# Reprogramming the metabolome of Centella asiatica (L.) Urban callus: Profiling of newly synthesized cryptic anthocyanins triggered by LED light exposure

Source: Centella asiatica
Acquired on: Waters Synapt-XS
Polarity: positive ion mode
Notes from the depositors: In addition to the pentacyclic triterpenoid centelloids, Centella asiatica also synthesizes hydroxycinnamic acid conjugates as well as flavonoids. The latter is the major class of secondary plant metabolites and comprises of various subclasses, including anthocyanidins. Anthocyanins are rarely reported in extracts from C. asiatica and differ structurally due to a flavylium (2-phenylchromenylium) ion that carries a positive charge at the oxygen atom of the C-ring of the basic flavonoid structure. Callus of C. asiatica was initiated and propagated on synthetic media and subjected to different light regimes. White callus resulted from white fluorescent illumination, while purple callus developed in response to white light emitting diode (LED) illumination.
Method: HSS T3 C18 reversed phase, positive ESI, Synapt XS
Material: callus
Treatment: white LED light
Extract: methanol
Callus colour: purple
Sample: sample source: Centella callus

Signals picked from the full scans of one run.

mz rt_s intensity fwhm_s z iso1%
397.200 437 2.9e2 1 - -
217.123 437 2.9e2 2 - -
339.195 438 4.0e2 3 - -
171.163 438 3.2e2 5 - -
280.117 438 2.9e2 8 - -
371.298 438 1.9e2 2 - -
167.133 438 4.7e2 4 - -
375.160 438 2.5e2 3 - -
300.116 439 4.0e2 3 1 24
382.230 439 4.0e2 3 - -
280.122 439 2.8e2 7 - -
351.196 439 3.1e2 2 - -
180.116 439 1.8e2 2 - -
404.153 439 2.3e2 3 - -
339.230 440 5.0e2 4 - -
171.167 440 2.7e2 2 - -
379.132 441 3.8e2 3 - -
224.147 441 3.1e2 16 - -
361.216 441 3.3e2 4 - -
316.214 441 1.8e2 3 - -
302.174 441 3.3e2 3 - -
190.070 441 2.8e2 3 - -
419.191 442 3.1e2 3 - -
341.118 442 1.9e2 2 - -
475.225 442 1.9e2 3 - -
224.151 442 3.3e2 3 - -
397.206 442 3.0e2 3 - -
397.109 442 3.0e2 3 - -
224.148 442 2.9e2 2 - -
375.126 443 4.8e2 3 1 31
247.187 443 1.9e2 5 - -
163.090 443 2.3e2 2 - -
420.191 443 2.0e2 3 - -
492.215 444 5.5e2 3 1 25
249.082 444 3.1e2 3 - -
332.130 444 2.8e2 2 - -
429.173 445 4.4e2 3 - -
327.172 445 3.1e2 3 - -
291.135 445 2.8e2 3 - -
358.194 445 2.8e2 2 - -
291.126 445 2.5e2 3 - -
178.078 445 2.4e2 2 - -
447.187 445 2.4e2 3 - -
191.008 445 2.3e2 2 - -
307.141 445 2.3e2 3 - -
411.163 445 3.6e2 2 - -
347.103 445 2.3e2 2 - -
319.205 445 3.6e2 1 - -
319.201 446 5.2e2 3 - -
359.200 446 5.3e2 2 1 24
397.207 446 5.2e2 3 1 25
247.188 446 2.4e2 1 - -
361.211 446 2.0e2 1 - -
194.134 447 2.3e2 2 - -
371.298 447 3.9e2 3 - -
339.230 447 5.6e2 2 - -
419.192 447 3.6e2 3 - -
431.193 447 2.6e2 2 - -
361.216 447 2.0e2 1 - -
261.145 448 2.0e2 3 - -
158.974 448 3.0e2 7 - -
377.112 448 2.4e2 3 - -
298.203 448 2.5e2 1 - -
194.136 448 2.0e2 3 - -
377.128 448 2.0e2 2 - -
158.017 448 1.8e2 7 - -
163.054 448 3.4e2 3 - -
171.162 449 2.5e2 4 - -
403.119 449 3.8e2 3 - -
330.194 449 2.2e2 1 - -
280.119 450 3.2e2 4 - -
354.315 450 2.3e2 4 - -
200.006 450 4.2e2 24 - -
217.173 450 2.8e2 3 - -
171.164 451 4.0e2 11 - -
247.189 451 2.6e2 5 - -
194.133 451 2.3e2 8 - -
396.201 451 2.1e2 3 - -
397.203 451 4.0e2 6 - -
396.183 452 2.8e2 3 - -
209.148 452 2.7e2 2 - -
401.139 452 5.0e2 2 - -
419.189 453 3.4e2 6 - -
343.124 453 1.9e2 5 - -
224.149 453 3.7e2 6 - -
361.213 453 4.9e2 2 - -
338.172 453 2.0e2 6 - -
343.130 453 2.4e2 4 - -
585.338 454 2.2e2 3 - -
413.106 454 4.6e2 3 - -
345.173 454 2.6e2 3 1 33
147.057 454 5.2e2 3 - -
247.189 454 2.5e2 6 - -
302.090 455 2.8e2 2 - -
287.150 455 2.1e2 3 - -
370.219 455 2.0e2 2 - -
227.159 455 3.6e2 3 - -
408.255 455 3.1e2 2 - -
224.146 455 2.9e2 2 - -
441.282 455 2.2e2 2 - -
